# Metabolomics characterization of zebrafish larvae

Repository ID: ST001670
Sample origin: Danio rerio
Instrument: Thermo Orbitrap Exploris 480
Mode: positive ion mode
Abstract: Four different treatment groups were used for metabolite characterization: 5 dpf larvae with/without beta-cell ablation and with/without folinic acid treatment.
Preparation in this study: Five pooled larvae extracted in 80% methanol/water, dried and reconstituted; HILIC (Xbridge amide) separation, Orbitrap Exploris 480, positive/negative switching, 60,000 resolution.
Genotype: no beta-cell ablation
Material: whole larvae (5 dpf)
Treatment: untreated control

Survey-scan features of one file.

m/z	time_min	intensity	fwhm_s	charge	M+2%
516.309	2.90	6.3e5	4	1	-
448.036	2.90	6.2e5	4	1	40
461.113	2.90	5.6e5	3	1	-
361.274	2.90	4.6e5	3	-	-
621.303	2.90	4.5e5	4	1	-
392.280	2.90	3.3e5	3	-	-
268.118	2.90	3.2e5	3	-	-
454.293	2.90	3.1e5	3	-	-
478.293	2.90	3.1e5	3	-	-
356.280	2.90	3.0e5	3	-	-
524.300	2.90	2.9e5	4	-	-
396.311	2.90	2.8e5	3	1	-
417.278	2.90	2.7e5	4	-	-
445.106	2.90	2.7e5	3	-	-
630.421	2.90	2.5e5	4	-	-
627.292	2.90	2.3e5	3	-	-
645.304	2.90	2.2e5	3	-	-
480.309	2.90	2.2e5	3	-	-
344.280	2.90	2.1e5	3	-	-
368.280	2.90	1.9e5	3	-	-
462.321	2.90	1.9e5	3	-	-
489.096	2.90	1.9e5	3	-	-
636.388	2.90	1.8e5	3	-	-
566.325	2.90	1.7e5	3	-	-
410.290	2.90	1.6e5	3	-	-
721.587	2.90	1.6e5	3	-	-
510.356	2.90	1.6e5	3	-	-
387.321	2.90	1.5e5	3	-	-
195.114	2.90	1.4e5	5	-	-
480.345	2.90	1.4e5	5	-	-
350.171	2.90	1.3e5	3	-	-
508.304	2.90	1.3e5	3	-	-
564.306	2.90	1.3e5	5	-	-
599.319	2.90	1.3e5	4	-	-
577.371	2.90	1.2e5	4	-	-
392.218	2.90	1.2e5	2	-	-
316.248	2.90	1.2e5	3	-	-
159.124	2.90	1.2e5	3	-	-
553.200	2.90	1.1e5	3	-	-
402.270	2.90	1.1e5	3	-	-
358.207	2.90	1.1e5	4	-	-
416.254	2.90	9.8e4	3	-	-
337.274	2.90	9.7e4	3	-	-
265.165	2.90	8.4e4	5	-	-
196.097	2.91	1.9e5	4	-	-
315.264	2.91	1.5e5	3	-	-
393.152	2.91	1.3e5	5	-	-
82.048	2.91	1.2e5	214	-	-
304.300	2.92	1.5e5	3	-	-
747.537	2.93	2.3e5	22	1	-
850.560	2.93	2.0e5	20	-	-
379.249	2.93	1.5e5	5	2	-
489.315	2.93	1.3e5	3	-	-
467.302	2.93	1.3e5	5	2	-
511.328	2.93	1.2e5	4	-	-
334.332	2.93	1.2e5	16	-	-
320.106	2.93	1.1e5	5	-	-
364.142	2.93	9.8e4	10	-	-
324.130	2.93	9.1e4	7	-	-
346.310	2.93	8.2e4	3	-	-
555.354	2.93	8.1e4	5	-	-
270.155	2.93	7.4e4	9	-	-
284.331	2.93	7.3e4	3	-	-
197.092	2.94	2.2e5	13	-	-
165.051	2.94	1.7e5	11	-	-
445.288	2.94	1.6e5	5	2	-
696.438	2.94	1.6e5	6	1	-
401.262	2.94	1.5e5	5	-	-
191.091	2.94	1.3e5	17	-	-
465.286	2.94	9.9e4	5	-	-
740.464	2.94	8.9e4	5	-	-
382.259	2.94	8.8e4	4	-	-
356.353	2.94	6.9e4	3	-	-
608.386	2.95	3.3e5	7	1	-
652.412	2.95	2.1e5	7	1	-
330.337	2.95	2.1e5	6	1	-
432.134	2.95	2.0e5	4	1	-
423.275	2.95	1.4e5	5	2	-
443.273	2.95	1.4e5	6	2	-
245.186	2.95	1.1e5	4	-	-
789.548	2.95	1.0e5	21	-	-
780.459	2.95	8.4e4	6	-	-
421.259	2.96	1.7e5	6	2	-
399.247	2.96	1.5e5	8	-	-
377.234	2.96	8.5e4	7	2	-
184.133	2.97	1.0e5	14	-	-
746.534	2.99	4.6e5	21	-	-
564.359	2.99	3.9e5	8	1	-
648.380	2.99	2.3e5	8	1	-
692.407	2.99	1.9e5	8	1	-
736.432	2.99	1.3e5	7	-	-
238.093	2.99	9.5e4	15	-	-
244.191	2.99	9.3e4	8	-	-
334.059	2.99	8.7e4	18	-	-
181.029	2.99	7.5e4	11	-	-
202.144	2.99	6.9e4	21	-	-
476.307	3.00	5.8e5	16	1	6
316.212	3.00	2.7e5	4	1	-
604.355	3.00	2.3e5	12	1	-
788.544	3.00	1.8e5	23	-	-
302.086	3.00	1.8e5	14	-	-
295.165	3.00	8.6e4	4	-	-
89.107	3.00	7.2e4	19	-	-
560.328	3.02	2.2e5	19	1	-
263.142	3.02	1.3e5	5	-	-
321.156	3.02	1.1e5	6	-	-
432.280	3.03	6.6e5	26	1	4
246.206	3.03	3.4e5	56	1	-
854.575	3.03	1.8e5	25	1	-
371.228	3.07	9.8e4	24	-	-
242.092	3.07	7.2e4	5	-	-
97.040	3.08	1.9e5	21	-	-
603.535	3.08	1.9e5	26	1	-
274.274	3.08	1.1e5	8	-	-
480.426	3.09	1.3e5	17	1	-
296.215	3.09	7.7e4	6	-	-
524.452	3.09	7.5e4	15	1	-
436.400	3.10	3.1e5	17	1	-
327.201	3.10	2.6e5	36	-	-
880.591	3.10	2.4e5	21	1	-
124.087	3.10	2.1e5	5	-	-
472.275	3.10	1.2e5	41	1	-
628.195	3.11	4.9e5	18	1	41
419.373	3.13	1.5e5	16	-	-
387.112	3.13	8.7e4	11	-	-
305.157	3.14	1.4e5	25	-	-
101.071	3.14	1.4e5	6	-	-
371.101	3.14	1.2e5	17	1	-
322.097	3.14	1.2e5	9	-	-
469.400	3.14	7.7e4	26	1	-
228.098	3.14	6.8e4	47	-	-
190.065	3.18	3.9e5	31	-	-
112.051	3.18	1.7e5	52	-	-
631.194	3.20	9.4e4	17	1	-
346.234	3.20	9.1e4	11	-	-
283.175	3.21	5.9e5	34	-	-
397.329	3.21	1.5e5	17	-	-
678.471	3.21	1.4e5	26	-	-
420.405	3.21	1.0e5	17	1	-
546.488	3.21	9.3e4	29	-	-
428.249	3.21	8.6e4	36	-	-
870.564	3.21	7.9e4	17	1	-
345.232	3.22	1.6e5	36	-	-
284.207	3.22	1.4e5	25	-	-
202.073	3.22	6.6e4	8	-	-
446.375	3.24	8.6e4	14	-	-
282.117	3.26	1.5e5	29	-	-
284.179	3.26	8.5e4	34	-	-
240.181	3.29	4.1e5	21	-	-
177.112	3.29	1.4e5	27	-	-
455.393	3.29	7.0e4	15	-	-
349.184	3.29	6.6e4	18	-	-
443.385	3.30	2.8e5	19	1	-
197.127	3.32	9.2e4	26	-	-
454.389	3.33	2.7e5	14	-	-
226.165	3.33	2.1e5	25	-	-
872.580	3.33	1.1e5	14	-	-
779.572	3.33	6.9e4	27	-	-
864.575	3.34	5.6e5	19	1	22
116.071	3.34	1.2e5	40	-	-
89.071	3.34	9.0e4	23	-	-
271.071	3.34	8.5e4	13	-	-
841.577	3.34	7.0e4	27	-	-
794.596	3.36	1.5e5	18	1	-
270.191	3.36	9.4e4	32	-	-
261.131	3.37	3.4e5	23	1	-
414.358	3.37	1.8e5	21	-	-
364.100	3.37	1.4e5	27	-	-
471.416	3.37	1.2e5	10	1	-
898.595	3.38	2.7e5	14	-	-
137.047	3.38	9.2e4	26	-	-
198.128	3.38	8.8e4	24	-	-
538.468	3.38	8.2e4	14	-	-
762.492	3.38	8.0e4	11	-	-
129.066	3.39	8.8e4	22	-	-
125.071	3.41	7.0e4	41	-	-
240.152	3.42	3.3e5	30	-	-
899.599	3.42	1.9e5	13	-	-
494.442	3.42	1.4e5	18	-	-
203.139	3.42	1.0e5	16	-	-
664.456	3.42	8.3e4	21	-	-
823.600	3.42	6.7e4	42	-	-
706.509	3.44	1.0e5	38	-	-
856.546	3.44	9.8e4	11	1	-
247.166	3.44	8.1e4	25	-	-
244.093	3.44	7.1e4	51	-	-
433.389	3.45	3.5e5	18	1	-
621.311	3.45	3.5e5	12	-	-
605.551	3.45	2.2e5	21	1	-
227.175	3.45	2.0e5	31	-	-
800.522	3.45	1.6e5	15	1	-
196.154	3.45	1.2e5	15	-	-
666.369	3.45	1.0e5	16	1	-
318.181	3.45	1.0e5	20	-	-
746.497	3.45	1.0e5	10	1	-
442.389	3.45	9.9e4	12	-	-
182.139	3.45	9.7e4	13	-	-
458.807	3.45	9.1e4	4	2	-
776.515	3.45	8.5e4	27	1	-
206.139	3.45	7.0e4	24	-	-
652.354	3.45	6.8e4	16	-	-
108.056	3.46	6.7e5	40	-	-
202.107	3.46	9.3e4	27	-	-
596.371	3.46	9.0e4	14	1	-
89.060	3.47	2.9e5	19	-	-
173.078	3.48	5.5e5	18	-	-
216.087	3.48	4.5e5	21	1	-
451.419	3.48	2.0e5	18	1	-
257.179	3.48	1.5e5	30	-	-
133.086	3.48	1.5e5	21	-	-
622.314	3.48	1.1e5	18	-	-
638.337	3.49	3.9e5	17	1	-
464.386	3.49	1.4e5	12	-	-
121.076	3.49	8.0e4	23	-	-
372.311	3.49	6.8e4	12	-	-
169.126	3.51	7.6e4	18	-	-
185.038	3.53	1.3e5	18	-	-
882.609	3.53	1.2e5	23	-	-
456.405	3.54	5.5e5	12	1	-
148.039	3.54	2.0e5	42	1	-
143.081	3.54	9.6e4	18	-	-
486.353	3.54	6.5e4	44	-	-
244.081	3.55	3.5e5	12	1	-
590.322	3.55	2.3e5	14	1	-
252.109	3.55	2.3e5	45	-	-
572.371	3.55	2.0e5	14	1	-
183.149	3.55	1.7e5	22	-	-
545.343	3.55	1.6e5	20	-	-
598.387	3.55	1.0e5	12	-	-
508.367	3.55	9.1e4	21	2	-
480.345	3.56	4.7e5	10	1	-
184.073	3.56	1.7e5	20	-	-
149.023	3.56	6.9e4	19	-	-
79.021	3.57	3.6e5	7	-	-
194.057	3.57	1.7e5	28	-	-
391.285	3.57	1.1e5	14	-	-
236.092	3.57	9.2e4	11	-	-
675.676	3.58	1.8e5	9	1	-
267.157	3.58	9.5e4	10	-	-
222.111	3.58	9.2e4	7	-	-
190.097	3.59	5.9e5	27	-	-
449.801	3.59	1.6e5	12	2	-
343.296	3.59	1.2e5	16	1	-
186.058	3.59	9.4e4	81	-	-
568.281	3.59	8.0e4	16	-	-
544.339	3.61	4.3e5	22	-	-
590.382	3.61	1.6e5	10	1	-
852.602	3.61	1.2e5	29	-	-
785.494	3.61	1.1e5	18	-	-
406.389	3.61	8.1e4	41	-	-
91.838	3.61	6.7e4	10	-	-
181.069	3.61	6.7e4	11	-	-
221.092	3.62	1.2e5	22	-	-
548.372	3.64	4.3e5	13	1	-
543.328	3.64	4.2e5	21	-	-
434.807	3.64	9.3e4	14	2	-
371.208	3.64	8.7e4	8	-	-
464.314	3.64	8.5e4	10	-	-
784.491	3.66	1.9e5	20	-	-
85.076	3.66	6.5e4	10	-	-
222.112	3.67	9.6e4	9	-	-
191.101	3.67	6.8e4	20	-	-
408.791	3.69	7.0e4	16	2	-
466.330	3.70	2.8e5	10	1	-
536.371	3.70	2.7e5	10	1	-
94.729	3.70	1.1e5	10	-	-
452.314	3.70	1.0e5	10	-	-
522.407	3.70	9.4e4	12	-	-
824.578	3.70	8.0e4	20	-	-
79.021	3.74	5.9e5	14	-	-
546.355	3.74	2.4e5	18	1	-
188.103	3.74	2.1e5	24	-	-
798.565	3.75	8.5e4	10	-	-
478.328	3.75	7.5e4	14	-	-
94.729	3.76	2.2e5	4	-	-
500.277	3.76	1.5e5	21	-	-
496.278	3.76	1.3e5	10	-	-
528.308	3.76	1.2e5	21	-	-
538.387	3.78	6.2e5	7	1	-
803.542	3.78	3.0e5	27	-	-
574.317	3.78	1.5e5	9	1	-
222.084	3.78	1.0e5	16	-	-
875.072	3.78	9.1e4	13	-	-
124.087	3.79	1.5e5	17	-	-
756.518	3.79	8.4e4	7	1	-
342.044	3.79	6.9e4	12	-	-
714.065	3.80	1.8e5	12	-	-
206.067	3.80	8.1e4	29	-	-
872.077	3.80	7.9e4	15	-	-
518.323	3.81	5.1e5	13	1	-
802.538	3.81	5.0e5	30	-	-
508.457	3.81	1.6e5	20	-	-
494.359	3.81	1.3e5	9	1	-
287.044	3.81	8.4e4	14	-	-
495.328	3.82	3.1e5	18	-	-
338.050	3.82	1.9e5	14	-	-
221.086	3.82	1.6e5	28	-	-
508.376	3.82	1.6e5	9	-	-
506.324	3.82	1.5e5	8	1	-
340.047	3.82	1.5e5	14	-	-
94.841	3.82	1.4e5	8	-	-
548.335	3.82	1.3e5	22	-	-
740.522	3.82	9.7e4	9	-	-
79.230	3.82	6.8e4	7	-	-
721.055	3.83	1.3e5	14	-	-
716.062	3.83	1.1e5	14	-	-
554.057	3.83	7.2e4	10	-	-
719.058	3.87	4.3e5	16	-	-
707.076	3.87	2.3e5	14	-	-
177.043	3.87	1.9e5	14	-	-
484.436	3.87	1.5e5	15	1	-
285.047	3.87	1.2e5	15	-	-
552.061	3.87	8.6e4	5	-	-
873.075	3.87	8.4e4	11	-	-
708.497	3.87	8.0e4	9	-	-
283.050	3.87	6.7e4	13	-	-
179.040	3.88	1.9e5	14	-	-
336.053	3.88	9.7e4	15	-	-
874.074	3.90	9.5e4	11	-	-
181.038	3.90	6.7e4	15	-	-
510.391	3.93	1.3e5	10	-	-
606.450	3.95	5.3e5	7	1	9
481.312	3.95	3.1e5	11	-	-
182.081	3.95	1.9e5	10	-	-
341.305	3.95	1.8e5	5	1	-
212.092	3.95	1.6e5	5	-	-
334.059	3.95	9.8e4	9	-	-
97.620	3.95	8.2e4	14	-	-
478.293	3.96	2.5e5	11	1	-
504.306	3.96	2.4e5	6	1	-
94.841	3.96	2.3e5	18	-	-
580.434	3.96	2.1e5	6	1	-
464.314	3.96	1.6e5	5	1	-
208.097	3.96	1.4e5	7	-	-
424.145	3.96	1.3e5	5	-	-
236.092	3.96	1.0e5	6	-	-
313.274	3.96	9.9e4	8	-	-
538.423	3.96	8.6e4	6	-	-
178.086	3.96	8.4e4	7	-	-
422.807	3.96	8.3e4	7	-	-
90.057	3.96	6.7e4	23	-	-
166.072	3.96	6.5e4	12	-	-
188.128	3.97	2.9e5	16	1	-
194.057	3.97	2.6e5	8	-	-
216.123	3.97	1.6e5	20	-	-
456.299	3.97	1.6e5	7	-	-
121.040	3.97	7.3e4	9	-	-
271.075	3.97	6.7e4	23	-	-
139.050	3.98	4.0e5	10	1	-
170.118	4.00	4.5e5	17	-	-
165.064	4.00	3.6e5	13	-	-
223.096	4.00	3.5e5	33	-	-
234.062	4.00	2.2e5	33	-	-
463.129	4.00	2.2e5	9	1	-
252.109	4.00	2.0e5	24	-	-
580.361	4.00	1.6e5	9	1	-
97.620	4.00	1.3e5	4	-	-
476.275	4.00	1.1e5	8	-	-
468.342	4.00	8.6e4	7	-	-
314.119	4.00	7.7e4	33	-	-
94.729	4.01	4.5e5	23	-	-
252.073	4.01	4.3e5	30	-	-
150.055	4.01	3.2e5	16	-	-
358.113	4.01	2.6e5	29	1	-
267.157	4.01	2.3e5	8	-	-
852.469	4.01	1.2e5	10	-	-
221.091	4.01	1.2e5	11	-	-
256.090	4.01	1.1e5	16	-	-
214.082	4.01	1.0e5	12	-	-
852.447	4.01	1.0e5	22	1	-
340.103	4.01	9.5e4	29	-	-
297.080	4.01	9.4e4	45	-	-
169.069	4.01	9.3e4	14	-	-
244.081	4.04	4.4e5	10	1	-
852.598	4.04	3.5e5	15	-	-
151.061	4.04	1.1e5	15	-	-
852.663	4.04	8.1e4	17	-	-
238.094	4.04	7.0e4	18	-	-
874.536	4.05	1.3e5	12	1	-
784.549	4.05	1.0e5	27	1	-
316.065	4.05	8.9e4	12	-	-
440.314	4.06	1.4e5	7	1	-
826.593	4.06	1.1e5	18	1	-
322.097	4.06	7.9e4	14	-	-
82.053	4.07	3.8e5	21	-	-
311.110	4.07	9.5e4	14	-	-
202.180	4.09	1.7e5	27	-	-
736.527	4.09	1.2e5	21	-	-
233.150	4.09	8.9e4	15	-	-
169.043	4.11	6.5e5	18	1	5
752.522	4.11	4.5e5	24	-	-
196.064	4.11	3.8e5	13	-	-
512.372	4.11	3.6e5	8	1	-
243.134	4.11	1.5e5	25	-	-
364.100	4.11	1.1e5	25	-	-
726.507	4.11	8.9e4	23	-	-
177.089	4.11	6.8e4	13	-	-
302.086	4.12	9.1e4	15	-	-
194.097	4.15	1.8e5	22	-	-
420.405	4.15	1.3e5	25	1	-
